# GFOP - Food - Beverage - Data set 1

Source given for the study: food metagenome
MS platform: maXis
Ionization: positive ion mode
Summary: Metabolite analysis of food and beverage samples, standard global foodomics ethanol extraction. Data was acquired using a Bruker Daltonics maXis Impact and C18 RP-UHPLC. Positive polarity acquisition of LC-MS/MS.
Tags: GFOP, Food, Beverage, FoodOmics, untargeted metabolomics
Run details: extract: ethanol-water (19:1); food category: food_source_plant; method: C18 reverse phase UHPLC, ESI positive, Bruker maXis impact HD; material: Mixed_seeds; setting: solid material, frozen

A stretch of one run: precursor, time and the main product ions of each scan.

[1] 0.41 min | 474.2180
132.1009|100
86.0984|48
136.0622|13
133.0618|10
175.0843|8
133.1048|7
145.0459|7
268.1022|6
130.0493|5

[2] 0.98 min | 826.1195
622.0284|100
188.0703|27
205.0976|18
623.0339|15
189.0744|4

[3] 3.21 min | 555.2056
393.1514|100
300.1091|97
216.0879|58
301.1121|13
361.1238|12
240.0905|10
394.1595|9
230.1010|6
395.1561|6
343.1172|6
217.0893|6
246.0979|5
376.1429|5
555.2077|5

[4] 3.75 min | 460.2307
184.0727|100
256.0936|26
104.1080|21
312.1212|19
426.2253|16
222.0876|11
192.0763|8
299.1113|8
185.0758|6
326.1409|6
394.2046|5
124.9983|5
427.2323|4

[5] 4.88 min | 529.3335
529.3343|100
527.3181|33
207.0632|5
177.0527|3
145.0275|2

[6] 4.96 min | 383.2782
383.2751|100
381.2598|12

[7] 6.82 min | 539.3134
483.2481|100
104.1066|31
484.2503|15
146.9815|14
337.2738|14
502.3284|5
539.3137|4

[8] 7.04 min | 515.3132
459.2479|100
146.9809|24
104.1068|24
313.2737|22
460.2511|16
184.0744|7
478.3293|5

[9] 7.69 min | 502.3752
247.2063|100
291.2275|98
359.2028|85
121.0636|64
133.0839|60
89.0607|53
165.0909|47
177.1115|37
248.2080|36
209.1197|36
292.2381|36
362.2388|30
360.2107|28

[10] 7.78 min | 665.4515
184.0728|100
622.0270|24
665.4506|11
185.0762|6

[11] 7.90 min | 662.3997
662.3985|100
184.0731|16
622.0269|16
491.3722|15
521.3816|11
306.2802|8
492.3756|6
522.3909|5
337.2747|4
483.4164|4
109.1007|4

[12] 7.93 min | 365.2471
309.2794|100
184.0734|16
310.2802|8

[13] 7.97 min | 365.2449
309.2797|100
184.0706|14
310.2842|9
309.2332|4

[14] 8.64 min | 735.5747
379.2823|100
184.0730|92
380.2848|23
185.0762|5
735.5705|4

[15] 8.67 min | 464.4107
151.0753|100
403.3598|31
404.3603|13
123.0454|6
152.0747|5

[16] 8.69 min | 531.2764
119.0852|100
120.0888|17
133.0651|11
263.1281|10
129.0559|7
151.0778|5
264.1335|4

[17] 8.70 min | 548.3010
119.0856|100
263.1299|22
133.0637|18
545.4521|14
120.0888|13
135.0813|8
531.2765|6
546.4479|6
264.1307|5
129.0556|4

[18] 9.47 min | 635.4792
431.3902|100
151.0750|92
432.3919|29
152.0805|13
188.0747|6
633.4634|6
205.0945|4

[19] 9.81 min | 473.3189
361.1930|100
305.1282|54
362.1966|26
177.0896|19
417.2560|19
249.0669|19
457.4040|18
163.0752|17
149.0584|12
470.4019|11
471.4026|10
151.0730|9
458.4056|9
418.2608|8
306.1337|7
159.0811|5
415.3579|5
250.0712|4

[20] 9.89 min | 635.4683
177.0551|100
151.0747|40
431.3871|36
432.3917|16
145.0289|16
178.0564|15
163.0401|8
633.4738|4
188.0707|4

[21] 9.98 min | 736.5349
736.5339|100
184.0737|76
734.5740|5
185.0778|4
551.5066|4
733.5594|4

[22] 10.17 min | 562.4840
431.3885|100
151.0751|91
432.3909|38
177.0549|22
137.0576|13
152.0784|10
445.4004|5
433.3889|5
145.0297|5
310.3131|4

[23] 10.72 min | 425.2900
165.0910|100
191.1065|19
177.0897|17
163.1110|17
205.1216|16
149.0954|14
219.1371|7
137.0956|6
175.1115|6
233.1535|5
166.0940|5
135.0775|5
187.1099|5
201.1266|4

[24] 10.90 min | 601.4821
601.4808|100
599.4628|43
317.2101|13
318.2135|6
306.2863|4
558.0083|4

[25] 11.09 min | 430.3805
165.0906|100
430.3809|33
164.0828|28
111.0439|16
205.1218|12
166.0951|11
177.0908|7
191.1059|6
163.1111|6
149.0951|5
137.0954|5
85.1022|4
136.0882|4

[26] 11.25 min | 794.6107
794.6121|100
791.5633|1
473.1592|1
619.5759|1
618.5823|1
791.4814|1

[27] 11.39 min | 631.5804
306.2791|100
324.2902|49
307.2831|30
325.2930|14
629.5120|12
306.2294|9
628.5012|7
586.5209|4
263.2406|4
307.2350|4

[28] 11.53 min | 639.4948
639.4962|100
601.5040|3

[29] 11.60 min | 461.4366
461.4349|100
111.0442|16

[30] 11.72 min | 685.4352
685.4368|100
683.4318|2

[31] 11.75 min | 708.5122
607.3911|100
663.4520|98
551.3281|93
495.2657|67
664.4568|47
608.3952|46
552.3319|33
496.2711|21
439.2041|11
665.4634|9
553.3333|7
609.3935|7
497.2792|4

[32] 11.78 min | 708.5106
607.3923|100
663.4541|89
551.3293|87
495.2657|64
664.4565|43
608.3943|41
552.3311|34
496.2689|21
665.4590|10
439.2017|9
609.3984|8
553.3355|6

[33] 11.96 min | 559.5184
559.5178|100
557.4317|2

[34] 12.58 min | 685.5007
617.5127|100
618.5161|52
619.5109|14
90.9771|10
683.4230|4

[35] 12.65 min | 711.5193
643.5271|100
644.5345|39
645.5308|11

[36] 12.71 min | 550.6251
550.6260|100
133.9752|5

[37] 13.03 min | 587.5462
587.5514|100
151.0722|2
